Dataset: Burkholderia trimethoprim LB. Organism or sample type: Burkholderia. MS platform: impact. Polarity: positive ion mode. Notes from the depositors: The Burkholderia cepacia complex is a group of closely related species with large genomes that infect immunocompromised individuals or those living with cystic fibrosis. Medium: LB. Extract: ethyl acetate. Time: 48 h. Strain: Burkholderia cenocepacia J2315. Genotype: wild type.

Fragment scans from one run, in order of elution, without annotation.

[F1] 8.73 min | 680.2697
(229.1538;1000),(277.0635;363),(70.0649;136),(230.1574;127),(305.0583;72),(680.2737;64)
(278.0663;55),(279.0634;19),(208.0056;17),(183.1504;16),(226.0158;14)

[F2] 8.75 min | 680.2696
(229.1535;1000),(277.0634;378),(70.0644;142),(230.1569;124),(305.0581;61),(680.2714;54)
(278.0658;50),(183.1483;23),(452.1273;19),(226.0166;16),(306.0614;14),(279.0601;14)
(208.0044;13)

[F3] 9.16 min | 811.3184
(409.1628;1000),(425.1529;426),(410.1657;219),(426.1499;97),(422.2507;51),(411.1684;32)
(423.2542;27),(426.0000;24),(427.1425;22),(105.0699;20),(280.1449;19),(119.0484;17)
(234.0675;14)

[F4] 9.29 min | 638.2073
(181.0964;1000),(395.2277;971),(243.9911;326),(638.2119;234),(396.2313;232),(215.1384;230)
(255.9910;146),(70.0647;125),(339.0648;97),(250.1551;84),(255.1317;76),(182.0997;72)
(153.1016;68),(128.0696;55)

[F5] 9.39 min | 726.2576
(229.1547;1000),(323.0521;320),(70.0649;144),(230.1580;118),(398.2422;63),(726.2645;58)
(324.0553;55),(325.0500;30),(351.0476;30),(183.1495;26),(399.2438;19),(253.9940;19)
(498.1167;17),(272.0048;15),(595.1712;13)

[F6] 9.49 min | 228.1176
(216.6127;1000),(207.6077;285),(217.1140;244),(225.6177;102),(208.1087;78),(201.5889;61)
(208.5977;59),(140.0382;55)

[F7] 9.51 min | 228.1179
(216.6123;1000),(207.6070;385),(217.1147;285),(208.1081;124),(225.6166;95),(217.6154;80)
(201.5891;71),(208.5976;71),(196.5979;40),(140.0369;35)

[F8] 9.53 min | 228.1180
(216.6127;1000),(207.6066;338),(217.1143;258),(225.6172;100),(208.1085;77),(140.0381;60)
(201.5887;46)

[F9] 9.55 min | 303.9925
(255.9920;1000),(223.0121;618),(211.0121;334),(303.9960;204),(240.9687;150),(208.9961;146)
(256.9946;132),(224.0157;83),(207.9892;82),(179.9940;80),(257.9884;73),(210.0043;57)
(212.0158;52),(225.0087;46),(158.1292;43),(72.0807;33),(89.1080;24),(195.9899;23)

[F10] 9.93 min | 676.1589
(289.9796;1000),(290.9821;141),(291.9757;140),(274.9568;20),(242.9840;10),(331.1324;10)

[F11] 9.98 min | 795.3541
(409.1752;1000),(410.1780;179),(795.3608;125),(411.1830;22)

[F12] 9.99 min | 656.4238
(331.1308;1000),(387.1929;879),(270.2435;392),(224.2379;286),(175.0151;240),(388.1961;187)
(332.1339;158),(275.0687;125),(231.0780;112),(656.4282;77),(271.2466;62),(225.2408;40)
(101.0595;37),(83.0489;32),(175.1328;31),(117.0903;29),(289.9802;28),(227.0470;22)

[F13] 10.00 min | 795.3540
(409.1750;1000),(410.1789;208),(795.3616;139),(411.1825;33)

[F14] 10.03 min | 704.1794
(289.9798;1000),(291.9763;134),(290.9818;132),(315.3014;118),(297.2908;83),(268.2635;74)
(119.0847;47),(316.3036;37),(269.2664;30),(298.2938;28),(415.2118;28),(135.0808;23)
(70.0641;15),(242.9844;13)

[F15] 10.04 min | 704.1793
(289.9798;1000),(290.9818;147),(291.9762;130),(315.3022;74),(119.0849;59),(297.2902;38)
(415.2120;31),(268.2631;24),(316.3043;17),(135.0813;15),(274.9572;15),(242.9848;14)

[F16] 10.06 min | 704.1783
(289.9798;1000),(291.9760;144),(290.9821;142),(119.0854;58),(415.2126;22),(274.9569;17)
(135.0800;17),(242.9841;14)

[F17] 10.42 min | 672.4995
(272.2581;1000),(226.2527;930),(273.2615;177),(227.2561;145),(672.5028;23),(337.2368;16)
(274.2647;13)

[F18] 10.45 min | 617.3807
(226.2527;1000),(272.2582;946),(273.2615;156),(227.2559;140),(346.1339;123),(348.1312;68)
(144.0650;31),(347.1367;24),(344.2424;21),(162.0743;12),(254.0946;12)

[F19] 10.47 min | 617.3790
(226.2528;1000),(272.2583;993),(273.2616;156),(346.1336;147),(227.2562;143),(348.1333;53)
(347.1371;28),(254.0934;15),(212.0845;14),(274.2666;13)

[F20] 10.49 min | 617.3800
(226.2528;1000),(272.2583;915),(273.2616;146),(227.2565;126),(346.1337;121),(348.1315;57)
(347.1356;20),(254.0939;14),(144.0653;12)

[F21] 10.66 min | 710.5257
(439.2780;1000),(159.0752;965),(70.0279;327),(332.2209;322),(141.0648;249),(440.2823;242)
(90.0538;242),(350.2311;222),(263.1995;111),(272.2571;111),(226.2522;106),(160.0791;92)
(437.1925;51)

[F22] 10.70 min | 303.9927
(303.9954;1000),(255.9919;265),(222.0043;199),(254.9846;178),(273.9483;163),(256.9986;144)
(224.0200;92),(241.9766;92),(253.9764;63),(288.9709;60),(223.0111;58),(239.9611;53)
(220.9958;51),(257.9904;41),(194.0090;40),(240.9683;38),(207.9880;29),(275.9435;26)
(210.0032;23),(211.0120;22),(226.9889;16),(272.9408;15),(179.9934;15),(208.9945;14)
(192.0465;12)

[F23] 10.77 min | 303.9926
(303.9958;1000),(257.0001;468),(241.9766;395),(223.0124;260),(211.0120;132),(255.9924;109)
(240.9688;83),(210.0043;74),(207.9889;69),(224.0182;68),(208.9960;68),(258.0025;66)
(242.9792;50),(288.9726;48),(179.9940;48),(258.9964;48),(273.9494;43),(243.9730;41)
(239.9612;29),(222.0047;27),(226.9530;25),(213.9814;25),(254.9850;24),(212.0166;23)
(225.0097;22),(195.9884;20),(180.9999;14),(177.0244;13),(196.9962;13),(194.9805;12)
(212.9742;11),(176.0166;11),(164.0168;10),(182.0091;9),(213.0092;9),(289.9749;7)

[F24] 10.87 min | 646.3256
(646.3290;1000),(195.0733;539),(398.2315;112),(570.3149;85),(221.0535;71),(542.3234;62)
(372.2477;56),(152.0310;54),(370.2349;53),(467.2499;45),(196.0751;44),(161.0313;33)

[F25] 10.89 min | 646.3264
(646.3282;1000),(195.0733;561),(152.0312;107),(570.3102;83),(398.2291;78),(370.2345;56)
(542.3198;55),(221.0523;48)

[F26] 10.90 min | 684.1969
(395.2281;1000),(181.0966;771),(289.9794;439),(396.2313;199),(215.1388;192),(684.2045;175)
(250.1529;103),(70.0648;77),(255.1323;73),(301.9789;72),(182.1012;62),(291.9744;61)
(272.2577;53)

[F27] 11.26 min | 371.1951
(175.0155;1000),(315.1364;573),(371.1990;478),(176.0186;94),(316.1404;80),(85.0643;63)
(147.1166;57),(231.0785;52)

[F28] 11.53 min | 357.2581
(357.2606;1000),(296.2944;165),(297.2966;38),(95.0847;11)

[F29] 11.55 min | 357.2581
(357.2610;1000),(296.2950;397),(297.2995;90),(95.0854;21),(81.0697;20),(100.0758;18)
(74.0598;17),(83.0856;13),(97.1012;8),(109.1006;8),(278.2850;7)

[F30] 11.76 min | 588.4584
(312.2897;1000),(266.2840;845),(313.2924;213),(267.2872;151),(256.9993;73),(568.9818;69)
(543.9742;45),(109.1010;39),(274.9883;35),(95.0852;33),(97.1017;25),(260.9701;24)
(241.9762;21),(83.0851;18)

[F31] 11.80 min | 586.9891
(312.2885;1000),(266.2837;817),(568.9814;317),(586.9901;314),(256.9998;208),(313.2919;164)
(543.9728;137),(569.9840;101),(274.9849;100),(267.2862;92),(260.9702;83),(243.9897;80)
(570.9764;78),(287.9800;74),(269.9696;66),(155.0150;66),(241.9750;65),(528.9477;55)
(109.1010;42),(285.9629;42),(95.0850;39),(268.9864;38)

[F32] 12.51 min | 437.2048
(437.2080;1000),(307.1377;754),(298.1324;416),(261.0432;376),(279.0542;365),(297.0647;292)
(195.0123;272),(279.1064;234),(204.9806;219),(222.9912;202),(235.0637;172),(186.0070;158)
(177.0022;158),(217.0538;144),(270.1006;134),(251.0751;129),(253.0749;107),(167.9966;98)
(335.1162;97),(149.0230;85),(204.0182;81),(353.1270;77),(241.0019;75),(308.1405;73)
(409.1824;70),(242.0684;63),(247.0640;62),(265.0740;62),(271.0844;57),(113.0273;54)
(316.1421;47),(160.9909;46),(315.0753;45),(280.0562;43),(299.1351;41),(371.0083;38)

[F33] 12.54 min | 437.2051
(437.2082;1000),(307.1379;764),(298.1327;388),(261.0435;345),(279.0544;267),(279.1067;225)
(297.0652;201),(204.9804;200),(195.0123;165),(235.0641;149),(186.0073;137),(222.9917;134)
(217.0536;128),(177.0015;118),(270.1009;111),(251.0751;96),(167.9961;90),(253.0750;83)
(335.1166;70),(149.0234;69),(265.0746;66),(353.1275;65),(242.0696;60),(262.0469;59)
(308.1412;56),(409.1862;53),(316.1436;51),(204.0181;50),(241.0027;48),(280.0572;45)
(113.0275;41),(160.9910;41),(271.0856;38),(247.0640;35),(131.0378;33),(315.0759;33)

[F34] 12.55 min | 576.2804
(301.1410;1000),(437.2086;308),(437.7101;167),(302.1446;98),(251.0756;66),(307.1382;55)
(438.2116;54),(279.1068;48),(149.0231;43),(223.0444;43),(214.0389;36),(242.0706;31)
(195.0130;31),(186.0070;26),(261.0436;26),(279.1602;25),(270.1015;25),(427.0710;24)
(298.1329;24),(539.1978;23),(279.0547;20),(483.1344;19),(409.1914;18),(205.0862;16)
(438.7130;16),(177.0024;16),(353.1277;16),(335.1169;15),(371.0081;13),(391.1796;13)
(233.0650;13),(260.0816;12),(232.0498;12),(409.0608;10)

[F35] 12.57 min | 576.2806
(301.1413;1000),(437.2088;297),(437.7109;147),(302.1447;102),(251.0756;64),(438.2119;52)
(307.1389;47),(279.1070;44),(149.0231;42),(223.0444;38),(195.0127;30),(242.0698;29)
(279.1595;28),(539.1961;24),(261.0443;24),(214.0385;23),(186.0075;21),(427.0708;20)
(298.1331;20),(279.0545;19),(270.1023;16),(483.1347;16),(335.1164;15),(409.1907;14)
(177.0022;13),(353.1284;12),(371.0081;12),(205.0862;12),(391.1800;12),(297.0650;11)
(233.0654;11),(438.7136;10),(260.0814;10)

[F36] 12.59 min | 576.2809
(301.1411;1000),(437.2090;203),(437.7101;111),(302.1446;101),(251.0757;50),(438.2124;38)
(149.0231;38),(307.1390;35),(279.1593;29),(223.0441;29),(279.1070;24),(242.0701;22)
(195.0130;20),(261.0436;19),(214.0388;18),(186.0070;17),(539.1954;16),(298.1334;13)
(483.1319;13),(409.1899;12),(427.0717;12),(279.0555;11),(205.0871;11),(335.1177;11)

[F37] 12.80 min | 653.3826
(653.3882;1000),(375.2519;168),(376.2543;39),(595.3853;33)

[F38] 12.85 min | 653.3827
(653.3876;1000),(375.2514;152),(595.3817;39),(376.2551;25),(596.3845;18)

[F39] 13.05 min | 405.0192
(405.0228;1000),(357.0184;396),(374.9756;222),(323.0305;200),(356.0100;162),(358.0233;103)
(295.0351;102),(325.0459;46)

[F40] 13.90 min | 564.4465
(428.3324;1000),(428.8347;525),(295.2236;189),(429.3358;149),(329.1992;116),(311.1892;101)
(283.1938;77),(347.2126;63),(293.1793;59),(301.2056;58),(133.0637;57),(265.1848;45)
(241.1096;34),(83.0851;31),(237.1154;31),(312.1931;30)
